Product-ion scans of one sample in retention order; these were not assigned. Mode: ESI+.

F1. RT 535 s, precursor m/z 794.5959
184.0733 = 100 / 651.5328 = 29 / 653.5526 = 17 / 652.5388 = 16 / 341.3059 = 15 / 185.0764 = 14 / 171.0642 = 11 / 477.3182 = 11 / 75.0943 = 10 / 792.5189 = 10 / 107.0833 = 9 / 184.0997 = 9 / 186.0757 = 9 / 176.1450 = 9 / 270.1336 = 9 / 396.2779 = 9 / 772.7090 = 8 / 126.0764 = 8 / 526.3401 = 8 / 613.4803 = 7 / 185.1368 = 7 / 340.2968 = 7 / 429.2942 = 7 / 310.3131 = 7 / 332.7198 = 7 / 480.3343 = 7 / 197.1390 = 7 / 376.2503 = 7 / 489.1130 = 7 / 791.4754 = 7 / 377.1994 = 7 / 651.6483 = 7 / 684.3793 = 7 / 338.2793 = 7 / 538.5818 = 7 / 627.5422 = 7.

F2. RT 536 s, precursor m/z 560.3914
560.3937 = 100 / 254.1376 = 37 / 388.2491 = 28 / 500.3725 = 25 / 558.3710 = 25 / 451.2211 = 18 / 389.2513 = 17 / 236.1307 = 15 / 448.2663 = 14 / 504.3657 = 14 / 305.2516 = 13 / 137.1008 = 12 / 280.1699 = 12 / 448.8313 = 12 / 151.0739 = 12 / 250.1668 = 12 / 289.1677 = 12 / 194.1282 = 11 / 169.0889 = 11 / 181.1235 = 11 / 260.1586 = 11 / 213.1068 = 11 / 362.7592 = 10 / 558.2997 = 10 / 208.1263 = 10 / 253.1276 = 10 / 334.0190 = 10 / 449.2693 = 10 / 107.0483 = 10 / 133.0649 = 10 / 450.2937 = 10 / 313.1649 = 10 / 533.5562 = 10 / 193.0881 = 9 / 437.4001 = 9 / 558.4642 = 9.

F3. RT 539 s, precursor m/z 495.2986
495.2982 = 100 / 254.2832 = 6 / 255.2923 = 5 / 479.5375 = 4 / 363.1948 = 4 / 478.5519 = 4 / 135.1227 = 3 / 346.6700 = 3 / 268.2974 = 3 / 197.0944 = 3 / 493.2277 = 3 / 351.2595 = 3 / 450.3065 = 3 / 480.0338 = 3 / 280.1167 = 3 / 196.8600 = 3 / 362.2029 = 3 / 382.1804 = 3 / 478.5224 = 3 / 211.1325 = 3 / 282.3128 = 3 / 378.9774 = 3 / 117.0658 = 3 / 386.1426 = 3 / 133.0787 = 3 / 185.0773 = 3 / 138.0287 = 3 / 216.0740 = 3 / 415.2193 = 3 / 107.0854 = 2 / 260.9447 = 2 / 477.8457 = 2 / 205.1847 = 2 / 307.1474 = 2 / 318.1337 = 2 / 444.2195 = 2.

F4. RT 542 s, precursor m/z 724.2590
184.0738 = 100 / 683.2332 = 70 / 684.2321 = 32 / 685.2368 = 26 / 413.2646 = 19 / 124.9986 = 11 / 185.0781 = 11 / 337.2743 = 10 / 722.5131 = 8 / 720.5997 = 8 / 686.2401 = 8 / 186.0783 = 7 / 361.2152 = 7 / 403.2215 = 6 / 167.0380 = 6 / 668.4763 = 6 / 133.1019 = 6 / 140.9376 = 6 / 263.2428 = 6 / 510.1956 = 6 / 669.1829 = 6 / 491.3628 = 6 / 334.2376 = 5 / 104.1035 = 5 / 319.2307 = 5 / 338.2801 = 5 / 618.3354 = 5 / 171.1321 = 5 / 333.1946 = 5 / 337.1548 = 5 / 687.5197 = 5 / 256.1636 = 5 / 293.1194 = 5 / 429.2331 = 5 / 663.4874 = 5 / 685.3509 = 5.

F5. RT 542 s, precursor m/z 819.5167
429.2431 = 100 / 184.0740 = 91 / 430.2411 = 45 / 185.0735 = 33 / 449.3165 = 19 / 424.4816 = 19 / 186.0751 = 16 / 431.3456 = 15 / 431.1420 = 14 / 413.2581 = 14 / 203.0721 = 13 / 429.3320 = 13 / 644.3050 = 13 / 198.1201 = 13 / 202.0368 = 13 / 425.4906 = 13 / 200.1060 = 12 / 177.1413 = 12 / 199.0957 = 12 / 394.3223 = 12 / 289.1749 = 12 / 202.1837 = 11 / 431.3056 = 11 / 107.0528 = 11 / 200.1397 = 11 / 141.1264 = 11 / 200.2016 = 11 / 201.1280 = 11 / 193.0608 = 10 / 277.2203 = 10 / 428.7926 = 10 / 148.1106 = 10 / 184.1162 = 10 / 201.0692 = 10 / 351.1780 = 10 / 366.1219 = 10.

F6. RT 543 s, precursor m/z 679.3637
509.1858 = 100 / 565.2484 = 88 / 335.1754 = 59 / 621.3112 = 41 / 271.2078 = 36 / 279.1143 = 35 / 566.2493 = 27 / 510.1868 = 27 / 215.1435 = 22 / 622.3173 = 19 / 643.2984 = 14 / 453.1277 = 14 / 336.1782 = 14 / 272.2100 = 14 / 281.1240 = 12 / 280.1193 = 10 / 454.1208 = 10 / 241.1955 = 10 / 353.1906 = 8 / 224.0540 = 8 / 184.0688 = 8 / 241.0615 = 8 / 623.3052 = 7 / 223.0509 = 7 / 638.7765 = 7 / 193.0373 = 6 / 264.2673 = 6 / 567.2416 = 6 / 510.7072 = 6 / 337.2531 = 6 / 243.1708 = 6 / 148.0936 = 5 / 242.1988 = 5 / 509.0645 = 5 / 628.3249 = 5 / 453.2220 = 5.

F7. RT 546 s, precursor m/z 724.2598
683.2328 = 100 / 184.0724 = 92 / 685.2295 = 68 / 185.0752 = 28 / 684.2299 = 26 / 686.2263 = 20 / 361.2032 = 12 / 227.1342 = 8 / 316.1836 = 8 / 173.0773 = 8 / 684.3594 = 8 / 403.2292 = 8 / 257.1858 = 7 / 508.3786 = 7 / 720.5662 = 7 / 138.0616 = 7 / 258.2790 = 7 / 173.0172 = 7 / 261.1120 = 7 / 513.3791 = 7 / 682.5273 = 7 / 687.6497 = 7 / 415.3250 = 7 / 469.3376 = 7 / 563.4930 = 7 / 353.2333 = 7 / 544.7863 = 7 / 685.2965 = 7 / 186.0809 = 7 / 239.2413 = 7 / 163.9999 = 6 / 185.1019 = 6 / 273.1184 = 6 / 347.2998 = 6 / 335.1866 = 6 / 535.5008 = 6.

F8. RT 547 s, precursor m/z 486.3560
486.3560 = 100 / 374.2306 = 88 / 262.1042 = 21 / 375.2317 = 17 / 483.5294 = 7 / 263.1081 = 7 / 484.5397 = 7 / 136.1091 = 5 / 448.1839 = 5 / 227.2602 = 4 / 436.2212 = 4 / 420.4207 = 4 / 209.0757 = 4 / 217.8780 = 4 / 299.2875 = 4 / 209.1245 = 4 / 343.2814 = 4 / 158.9760 = 4 / 235.1363 = 4 / 466.5314 = 4 / 198.9913 = 4 / 238.1758 = 4 / 428.3236 = 4 / 480.5618 = 3 / 242.1217 = 3 / 341.1633 = 3 / 464.1975 = 3 / 483.3677 = 3 / 167.1434 = 3 / 213.1334 = 3 / 337.2827 = 3 / 479.9607 = 3 / 191.0280 = 3 / 375.8598 = 3 / 394.8752 = 3 / 185.0858 = 3.

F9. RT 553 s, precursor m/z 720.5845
184.0733 = 100 / 185.0770 = 18 / 577.5246 = 13 / 579.5286 = 7 / 720.5895 = 7 / 557.4177 = 5 / 124.9978 = 4 / 151.1474 = 4 / 104.1034 = 4 / 439.5150 = 3 / 663.4921 = 3 / 462.3658 = 3 / 579.3293 = 3 / 71.0189 = 3 / 186.0790 = 3 / 359.3339 = 3 / 426.3385 = 3 / 525.1966 = 3 / 576.5004 = 3 / 67.0474 = 3 / 390.0824 = 3 / 130.8661 = 3 / 306.2112 = 3 / 325.2751 = 3 / 350.3476 = 3 / 456.2782 = 3 / 282.2769 = 3 / 285.2905 = 3 / 95.0917 = 3 / 182.1282 = 3 / 351.2113 = 3 / 464.3340 = 3 / 581.5466 = 3 / 135.9583 = 3 / 580.5452 = 3 / 235.1208 = 3.

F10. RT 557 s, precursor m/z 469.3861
469.3859 = 100 / 240.2690 = 7 / 394.8862 = 7 / 167.9406 = 7 / 370.3322 = 7 / 378.3430 = 6 / 205.0053 = 6 / 450.4161 = 6 / 405.3806 = 6 / 466.5353 = 6 / 212.2430 = 5 / 229.0762 = 5 / 258.2787 = 5 / 286.2950 = 5 / 429.2983 = 5 / 406.2279 = 5 / 382.2969 = 5 / 450.5215 = 5 / 254.2818 = 5 / 461.4383 = 5 / 467.2679 = 5 / 366.2391 = 5 / 181.0646 = 5 / 268.3170 = 5 / 280.1266 = 5 / 343.2144 = 5 / 125.0962 = 5 / 226.2501 = 5 / 251.1487 = 5 / 370.3054 = 5 / 453.3485 = 5 / 433.1825 = 4 / 216.9690 = 4 / 333.9864 = 4 / 195.1403 = 4 / 182.9982 = 4.

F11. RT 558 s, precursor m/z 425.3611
425.3599 = 100 / 184.0763 = 10 / 159.1262 = 8 / 134.0459 = 7 / 109.0995 = 7 / 193.1960 = 7 / 329.2376 = 7 / 121.1025 = 7 / 216.0186 = 7 / 97.1064 = 6 / 306.9908 = 6 / 176.0686 = 6 / 321.2152 = 6 / 153.1259 = 6 / 269.2557 = 6 / 212.2055 = 5 / 333.1879 = 5 / 379.3879 = 5 / 134.0943 = 5 / 192.1393 = 5 / 123.0792 = 5 / 167.1226 = 5 / 270.3074 = 5 / 406.3645 = 5 / 123.1167 = 5 / 178.1691 = 5 / 423.7485 = 4 / 271.0690 = 4 / 307.2834 = 4 / 391.1469 = 4 / 370.3669 = 4 / 205.0482 = 4 / 355.2234 = 4 / 408.2058 = 3 / 348.7978 = 3 / 261.1376 = 3.

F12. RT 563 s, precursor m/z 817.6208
184.0732 = 100 / 758.5674 = 17 / 185.0821 = 16 / 312.0303 = 13 / 76.9331 = 12 / 150.1059 = 11 / 277.2105 = 11 / 186.0823 = 10 / 197.0724 = 10 / 283.1762 = 10 / 164.0153 = 9 / 133.0859 = 9 / 132.0994 = 9 / 340.3671 = 9 / 815.4617 = 9 / 403.3522 = 8 / 758.7889 = 8 / 151.1011 = 8 / 192.0403 = 8 / 770.4633 = 8 / 226.0452 = 7 / 333.2355 = 7 / 495.5799 = 7 / 55.0210 = 7 / 231.1664 = 7 / 350.3145 = 7 / 639.6164 = 7 / 756.5347 = 7 / 814.6373 = 7 / 152.1168 = 7 / 480.5008 = 7 / 759.5730 = 7 / 762.4728 = 7 / 187.1875 = 7 / 321.2869 = 7 / 197.1896 = 6.

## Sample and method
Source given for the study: Pseudomonas aeruginosa group
Acquired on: maXis
Study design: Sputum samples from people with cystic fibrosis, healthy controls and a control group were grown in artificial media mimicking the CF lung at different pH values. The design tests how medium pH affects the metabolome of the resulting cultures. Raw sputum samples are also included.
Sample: material: sputum culture in artificial CF medium; health: cystic fibrosis; setting: pH 6.5
Data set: WinCF pH Experiments
Accession: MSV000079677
